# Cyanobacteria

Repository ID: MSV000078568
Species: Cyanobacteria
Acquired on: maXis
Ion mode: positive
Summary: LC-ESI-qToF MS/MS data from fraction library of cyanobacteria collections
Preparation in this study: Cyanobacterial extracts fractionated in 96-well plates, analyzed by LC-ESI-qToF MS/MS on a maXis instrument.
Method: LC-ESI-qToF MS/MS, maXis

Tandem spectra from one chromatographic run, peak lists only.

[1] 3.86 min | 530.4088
mass: 528.2902 514.1938 475.1640 471.3328 470.2897 452.2738 430.2913 420.2577 411.6697 409.7984 407.2233 406.2162 405.2043 404.2008 401.2349 398.2985 393.8984 391.7016 390.2772 380.1615 375.2112 336.2188 326.8994 317.0338 293.2202 290.0970 281.1712 277.1482 250.0751 236.1481 231.1051 196.0582 161.0155 155.0791 137.0965 100.1120
INTENSITY: 62 7 8 7 10 7 9 8 7 7 14 100 14 14 7 9 7 7 8 8 7 7 8 8 8 7 9 7 7 7 7 9 8 7 7 9

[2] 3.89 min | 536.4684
mass: 534.3265 533.3151 494.3713 475.2160 463.0999 462.2695 408.2300 407.2183 406.2209 396.2280 395.2304 389.1967 323.0215 313.0848 299.1105 299.0761 281.1702 279.1860 276.1353 269.1563 268.1445 262.0829 251.1556 250.1407 241.0539 231.0204 228.1516 220.1359 207.0992 190.0995 187.0825 168.0963 166.0720 156.0669 155.0668 142.1186
INTENSITY: 44 53 16 14 14 15 14 26 24 13 17 14 16 14 15 13 41 14 13 15 46 17 15 63 15 16 19 14 27 13 19 64 14 15 100 25

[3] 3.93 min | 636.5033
mass: 634.3858 634.0720 633.0712 598.0944 596.3356 595.3439 592.1397 578.3379 577.3351 526.2633 495.2669 464.2785 433.2526 429.7307 408.2370 407.2469 396.2188 395.2003 389.2341 383.1868 382.1850 381.2065 377.2460 368.1783 339.1632 256.0843 255.0817 225.1129 224.1644 213.0724 210.1492 207.1054 183.0627 181.1239 142.1226 98.0758
INTENSITY: 27 24 26 19 25 18 15 31 100 14 21 13 19 15 18 35 18 66 20 18 61 16 18 19 19 19 94 28 29 29 30 15 29 21 14 15

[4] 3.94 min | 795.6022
mass: 782.5065 751.4189 729.8068 683.3516 682.3718 633.1641 615.3745 615.2264 598.2422 568.3026 567.3087 566.3171 550.3023 549.2945 531.3042 422.2351 409.0501 406.2351 404.2106 389.2445 383.2763 318.2153 313.2719 297.1284 275.1281 272.1687 269.1208 231.0964 197.0601 193.0743 189.0915 175.0770 152.0805 150.0334 143.0717 133.1000
INTENSITY: 53 57 56 64 100 52 58 56 55 64 92 52 83 88 68 57 65 66 52 56 56 56 53 52 75 60 65 71 65 66 56 53 62 60 79 60

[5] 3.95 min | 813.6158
mass: 795.4556 758.2486 749.3594 743.8132 714.6881 692.2832 683.3759 682.3634 681.3938 664.3595 653.1536 638.3564 621.3175 599.1528 568.3085 549.2914 540.2513 538.1257 532.1229 477.8362 471.2298 441.3381 438.1933 432.1970 428.2716 426.2068 406.2179 399.2170 355.1463 347.1366 343.1991 266.1712 245.1499 217.1203 192.1025 101.0221
INTENSITY: 82 52 49 60 57 49 59 100 46 51 46 46 61 49 48 55 61 53 71 47 48 49 46 46 51 47 53 46 61 48 53 52 61 64 55 55

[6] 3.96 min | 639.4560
mass: 637.3847 636.3834 595.3429 579.3359 578.3343 577.3328 518.3482 495.2670 463.2652 449.2530 413.2151 396.2052 395.2010 382.1818 368.1664 307.1504 279.1245 257.0850 256.0873 255.0825 224.1639 214.0787 213.0742 199.0556 183.0617
INTENSITY: 50 100 10 5 15 43 5 6 5 4 6 10 36 9 12 4 5 5 4 35 10 5 13 5 9

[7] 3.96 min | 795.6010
mass: 752.4176 751.4123 737.4014 684.4570 664.3475 630.8679 594.1075 579.2189 569.3047 568.2999 567.3062 549.7704 549.2960 513.6804 505.2989 491.2533 487.4719 456.1723 453.1680 427.9012 420.2502 415.0326 410.2464 408.2296 407.2207 406.2164 404.2227 388.8285 388.2115 385.2073 367.2370 278.9172 229.1162 202.0809 197.0490 90.9746
INTENSITY: 21 41 22 23 22 23 20 21 24 55 100 25 85 21 32 20 20 24 21 23 24 20 21 21 48 30 20 20 25 25 22 26 23 22 23 21

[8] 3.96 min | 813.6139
mass: 795.4528 734.0547 727.1591 683.3641 682.3607 646.3414 620.3309 609.7549 590.7412 577.6968 569.3332 567.3007 549.2836 524.2202 438.2042 437.1931 436.8721 429.7061 426.2685 426.2110 420.2666 412.0945 396.2367 359.2157 343.1218 328.0920 283.1104 271.0930 267.0486 263.1379 220.9313 219.1306 149.0552 141.0935 134.0959 127.0407
INTENSITY: 70 46 41 37 60 37 55 45 36 39 50 75 100 36 41 48 37 39 37 39 39 36 39 39 39 46 42 42 46 41 35 53 39 35 35 43

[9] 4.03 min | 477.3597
mass: 475.2542 474.3172 469.8142 455.1487 441.6519 440.7323 420.2667 415.0205 408.1573 399.2133 378.9836 359.1215 340.2160 327.1622 316.1103 314.0827 313.0960 309.1787 272.9178 267.0942 253.0741 227.0935 226.9526 225.0350 223.0632 218.0833 169.0734 168.1070 167.0817 160.0677 157.1007 147.1276 121.0986 107.0828 105.0682 95.0876
INTENSITY: 100 21 20 17 19 19 21 21 22 18 18 18 26 21 20 17 17 16 18 22 17 17 18 19 16 20 19 26 18 17 20 20 21 19 16 18

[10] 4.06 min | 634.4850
mass: 632.3912 632.0775 631.0709 596.1045 595.0837 592.3577 577.3138 555.0837 519.5014 479.2380 466.0999 457.1971 420.0829 413.2099 384.1690 382.1815 380.1671 377.2321 366.1493 362.9403 308.1636 288.0370 283.1037 258.0143 255.0801 253.0671 225.1090 224.1626 213.0673 210.1461 203.0949 196.1649 182.1511 181.1212 142.1244 107.0169
INTENSITY: 41 16 15 17 18 15 23 15 19 26 16 14 14 15 15 27 25 16 22 14 18 14 15 14 100 84 14 30 22 21 16 19 18 17 18 18

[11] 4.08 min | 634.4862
mass: 632.7697 632.3868 632.0731 631.0713 614.2900 597.0871 596.1005 595.0899 595.0275 577.3334 504.7674 495.2652 466.1470 432.1688 430.1895 377.2394 366.1502 353.2220 352.1606 340.1760 333.1583 308.0534 279.1570 277.1789 256.0832 255.0838 254.0631 253.0657 250.1389 226.9452 224.1637 210.1511 204.9030 176.1559 173.0479 79.9464
INTENSITY: 34 63 71 56 37 49 56 39 37 100 46 51 34 34 35 69 38 37 49 39 35 34 32 37 44 79 48 81 34 32 81 40 40 33 33 40

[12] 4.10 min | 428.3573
mass: 425.2426 425.1912 378.1594 371.0495 370.1837 368.2524 364.0175 353.2462 351.0114 349.1385 345.1749 341.2266 324.0858 313.0753 288.1388 274.1920 267.2188 262.1289 261.1086 253.1156 247.0953 226.9649 226.2100 225.1129 204.1374 195.1210 182.0950 175.1484 165.0867 163.1543 159.0424 145.1098 135.0958 119.0859 107.0830 83.9616
INTENSITY: 52 59 54 65 56 56 51 48 51 56 47 56 47 51 55 54 56 48 55 55 52 49 48 51 57 48 47 62 51 65 61 57 47 100 48 52

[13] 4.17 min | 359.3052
mass: 357.2045 357.1639 341.0721 340.0673 330.1683 322.1290 322.0872 320.1534 318.1767 317.6835 315.0430 300.1172 297.1735 292.1656 288.9195 281.1708 273.1154 262.0515 260.0612 251.1280 246.0347 242.1992 233.1462 229.0803 221.1090 218.1658 213.0523 207.0964 199.1040 188.9166 182.1084 180.0571 173.1394 170.1049 136.1061 136.0529
INTENSITY: 100 26 26 70 32 27 26 52 27 33 30 29 25 30 31 47 27 26 27 35 55 32 29 26 30 26 31 57 25 25 30 26 26 35 36 29

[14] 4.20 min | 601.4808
mass: 599.4263 599.3315 599.2573 598.4179 584.2405 567.6737 525.5070 471.3128 469.1468 420.7286 379.1161 365.1584 364.1174 355.2573 344.9940 326.1966 326.0916 316.0932 241.0981 237.0754 233.0826 225.1637 224.1618 223.0547 211.1516 210.1456 209.1867 196.1714 185.0934 168.1048 163.0781 152.0736 147.0844 129.0903 119.0317 105.0704
INTENSITY: 15 9 16 30 9 10 10 19 11 10 10 35 12 10 11 10 11 10 12 10 12 29 100 11 9 26 10 12 10 9 10 11 11 9 9 10

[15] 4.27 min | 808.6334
mass: 792.2847 790.4797 789.4545 766.7509 716.3215 682.1797 678.4011 677.3868 660.3660 659.3815 636.3389 584.3413 563.3209 561.1964 521.1547 518.3464 495.2739 419.2553 413.2878 383.2342 366.2010 323.0263 319.2249 301.1352 296.1830 284.9353 263.0996 247.8216 246.1109 235.1317 224.0930 180.0519 178.1211 170.1180 159.1102 99.0777
INTENSITY: 82 90 72 64 65 86 75 100 60 65 69 60 72 67 64 64 68 75 79 60 61 74 60 60 60 64 68 75 61 61 93 72 60 65 65 67

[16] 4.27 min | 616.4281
mass: 614.3009 546.2661 533.2510 532.2432 530.2387 528.1240 500.2397 491.0116 489.2153 444.1318 421.1919 420.1775 419.1380 405.2323 378.1891 377.2351 364.1676 352.1644 350.1623 324.1396 319.0827 312.1746 295.1770 265.1079 264.1271 240.0948 239.0858 237.0694 226.1048 224.1598 210.1478 175.1037 173.1317 161.1322 148.0973 125.1171
INTENSITY: 55 47 38 38 100 39 36 38 43 37 36 36 44 37 61 40 67 60 37 36 37 53 39 37 37 37 39 68 43 50 68 37 36 44 46 41

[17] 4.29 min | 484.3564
mass: 482.2496 481.7375 467.2585 466.2563 454.2489 431.1138 425.2437 424.2489 412.2627 412.0695 406.2319 402.2682 400.0207 390.2502 349.1513 348.1458 346.1623 334.1606 317.1613 314.9190 306.1349 294.1790 289.1232 274.1413 264.1589 264.1213 242.0864 236.0835 224.0764 223.0793 192.0635 186.9168 166.0466 165.0250 163.0582 122.1101
INTENSITY: 15 12 43 40 13 12 12 24 12 14 34 12 13 11 14 13 43 20 17 12 12 13 17 22 16 14 13 23 17 100 14 12 13 11 13 13

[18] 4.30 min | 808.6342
mass: 790.4779 789.4338 763.4229 695.3922 677.3873 660.7586 633.3995 622.3199 580.3295 580.2729 580.0333 576.8409 563.3271 562.3182 546.3369 545.3145 544.3087 522.3447 518.3256 419.2595 407.2932 403.6747 362.1749 359.1289 345.1501 339.1852 319.0501 315.1168 267.1136 265.1334 249.1575 231.1539 223.9288 222.0448 196.1404 114.0732
INTENSITY: 29 47 27 27 27 27 27 45 39 29 29 27 27 100 31 32 36 34 29 53 27 29 29 26 27 34 26 29 26 33 29 35 31 28 36 36

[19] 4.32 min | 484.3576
mass: 482.2538 467.3114 467.2619 466.2527 424.2447 407.2061 406.2326 387.2018 372.1859 355.1877 346.1617 335.1614 334.1603 324.1355 318.2119 312.1706 306.1267 298.1207 293.9811 290.1382 286.1403 270.7164 262.0963 259.1472 247.0887 242.0812 237.0948 236.0904 226.9526 224.0869 223.0799 196.0428 141.0888 136.0897 119.0141 111.0794
INTENSITY: 14 9 10 30 24 12 13 13 11 11 13 9 20 10 9 8 12 9 9 8 10 10 9 10 8 11 8 21 11 13 100 9 12 8 9 11

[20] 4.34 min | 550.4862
mass: 548.3250 548.2645 547.2260 516.2909 513.1846 503.7302 489.1871 484.2625 471.0012 467.0664 465.2146 440.0141 439.1922 436.2071 425.4637 418.1480 413.9915 410.1015 402.6800 390.0775 377.2076 347.1702 332.1271 331.9966 317.1904 282.1571 281.1851 276.0830 268.1531 250.1422 168.0947 156.0698 155.0667 125.0880 117.0532 114.8739
INTENSITY: 36 35 35 34 31 32 32 32 46 31 38 32 31 37 42 32 36 32 38 38 49 31 31 49 32 32 32 38 100 54 41 35 99 33 40 32

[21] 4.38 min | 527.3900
mass: 525.2879 511.2582 510.2662 482.2762 442.2204 415.0647 411.2705 406.2253 389.1972 334.8705 333.6808 327.0113 301.2438 301.1517 299.1969 284.1290 283.1028 263.1765 242.1703 229.1664 228.1605 227.0855 215.0812 201.1639 200.1635 198.2266 159.1223 158.0798 157.1404 156.1338 144.0492 136.9755 133.1022 128.0542 97.0614 61.9661
INTENSITY: 9 12 9 14 10 12 13 10 16 9 10 9 27 9 9 9 14 9 18 10 100 17 10 17 56 9 9 9 13 10 9 10 9 9 9 8

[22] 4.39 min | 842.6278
mass: 809.2386 808.2307 750.1991 740.4155 735.3802 684.1277 663.3670 651.1044 645.4146 603.3237 571.0618 549.3148 533.2610 532.2432 531.3291 520.2219 491.1642 487.3172 439.3377 434.1926 398.2706 393.0299 379.2230 343.1580 342.0419 315.2102 308.1746 245.1121 243.1780 213.0487 184.1328 159.9692 158.9615 150.0892 138.1260 135.0977
INTENSITY: 59 71 71 86 66 71 88 58 62 59 82 62 74 74 74 100 78 59 66 62 66 66 63 59 56 84 84 70 67 75 73 70 93 62 59 59

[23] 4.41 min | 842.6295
mass: 842.6333 840.4918 824.4606 810.2195 808.2327 788.4402 771.5892 739.4007 681.3760 652.3602 648.8426 645.4154 579.1562 569.2711 569.1286 550.3160 548.3027 538.3239 535.2763 530.2963 453.2736 438.3372 426.2494 407.4255 405.2633 383.2839 369.2186 357.1892 350.8987 315.1837 277.0954 273.1050 231.1507 180.0442 121.0612 107.9680
INTENSITY: 27 29 40 34 100 24 26 44 30 29 30 27 25 26 24 26 32 25 24 32 25 34 24 24 29 29 27 27 27 39 25 27 23 45 23 24

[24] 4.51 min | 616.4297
mass: 614.7492 613.3832 613.3112 590.3107 588.3190 546.2614 545.2626 544.2532 521.2050 503.2371 481.1186 479.2635 435.1981 430.7059 429.7276 417.1663 401.1129 380.2134 378.1945 367.1425 355.2609 352.1666 336.9102 332.1000 330.1939 329.1657 328.1726 324.1843 315.1882 312.1994 250.1422 239.0898 237.0708 216.0987 210.1549 196.1677
INTENSITY: 9 15 14 9 12 15 18 100 10 10 11 9 13 11 12 25 10 10 12 9 24 14 10 13 10 10 16 13 9 10 11 15 14 21 10 9

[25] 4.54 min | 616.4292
mass: 613.8417 596.3793 589.2538 585.2368 581.1039 560.2501 552.6871 546.2488 545.2575 544.2537 541.2661 519.5390 489.2113 488.2217 477.2765 445.2209 438.5177 435.2029 428.9442 418.1692 417.1657 412.4955 404.1701 360.2167 332.0999 328.1770 320.1181 318.6778 302.1688 288.1616 271.1657 250.0793 238.0765 237.0709 210.1459 173.1292
INTENSITY: 15 16 15 13 13 14 13 31 73 100 14 14 37 32 17 16 14 28 14 13 16 15 14 13 13 19 13 16 14 13 15 16 13 22 13 13

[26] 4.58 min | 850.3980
mass: 848.1971 847.4497 847.2101 846.2058 839.9318 810.2045 808.4913 803.6296 793.2131 791.2158 790.2238 766.2332 756.2570 754.3483 749.2466 699.1555 693.4371 690.1867 664.7303 621.9291 589.2535 581.3388 579.3906 485.2127 412.0694 410.0837 409.2603 344.1886 309.1669 226.9500 217.9984 209.0571 203.1067 201.1263 178.1212 147.0771
INTENSITY: 24 54 25 38 23 23 24 22 25 68 31 24 21 27 21 23 24 23 21 24 27 22 100 22 28 22 21 25 27 28 21 27 21 21 31 21

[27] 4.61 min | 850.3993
mass: 848.4458 848.1957 822.9363 810.2336 795.5214 794.2211 793.2185 792.2176 791.5872 791.2260 790.2275 757.0018 748.2255 746.2391 691.1965 622.7684 580.3905 579.3928 567.1098 542.0859 519.6706 490.9062 413.0778 411.0822 410.0753 379.1317 359.1455 343.1742 327.1765 291.1578 234.7567 184.1066 182.0227 126.0945 123.0844 120.9872
INTENSITY: 13 38 14 14 14 14 24 37 15 55 100 13 23 32 14 13 24 23 13 14 14 13 13 24 32 13 33 12 12 37 14 13 18 14 15 13

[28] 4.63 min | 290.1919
mass: 288.2911 275.1923 275.1057 274.2252 273.2111 269.0791 265.1308 255.1779 253.1887 252.7298 240.1382 235.9167 233.0645 225.0624 224.1140 215.1140 215.0352 213.1659 211.1022 210.9057 197.1557 193.1166 192.0837 184.9717 182.0683 176.1244 172.0886 167.0641 160.1326 158.1153 151.1446 150.0436 147.0772 126.1030 113.0366 109.0628
INTENSITY: 52 100 54 54 47 47 54 84 60 55 54 50 49 64 62 55 55 49 66 66 52 50 49 50 74 65 64 47 100 61 49 72 51 71 50 47

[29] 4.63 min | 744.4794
mass: 711.1407 675.3832 648.1555 635.3796 615.8057 615.2429 609.2504 596.2839 550.2291 547.7486 533.2312 522.3096 501.3267 497.1028 471.7626 456.2090 455.2036 451.1845 441.3017 440.8169 439.1972 437.2060 425.1650 416.1979 414.2475 331.1964 330.0855 329.1426 315.1727 312.1181 290.1795 275.1288 242.1995 232.1352 163.1087 134.0970
INTENSITY: 27 24 24 48 32 27 28 44 25 28 24 32 26 24 25 35 76 30 26 34 24 27 41 31 26 24 23 24 29 100 26 29 25 57 26 50

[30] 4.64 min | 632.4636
mass: 611.3644 605.0580 602.6081 563.2730 562.2654 546.7617 546.2682 538.0717 528.2753 499.7062 489.1837 488.1456 479.2698 471.2224 439.1514 418.2181 406.1425 395.3034 368.1766 364.1744 355.2468 347.1783 315.1918 313.2023 304.1612 303.8836 271.1251 255.0826 248.9948 240.0919 239.0833 232.9278 226.9543 193.0668 158.9672 157.1359
INTENSITY: 39 34 40 39 33 38 100 33 40 33 39 33 37 34 36 49 53 35 36 35 40 49 35 45 35 39 36 70 32 33 40 32 47 50 44 32
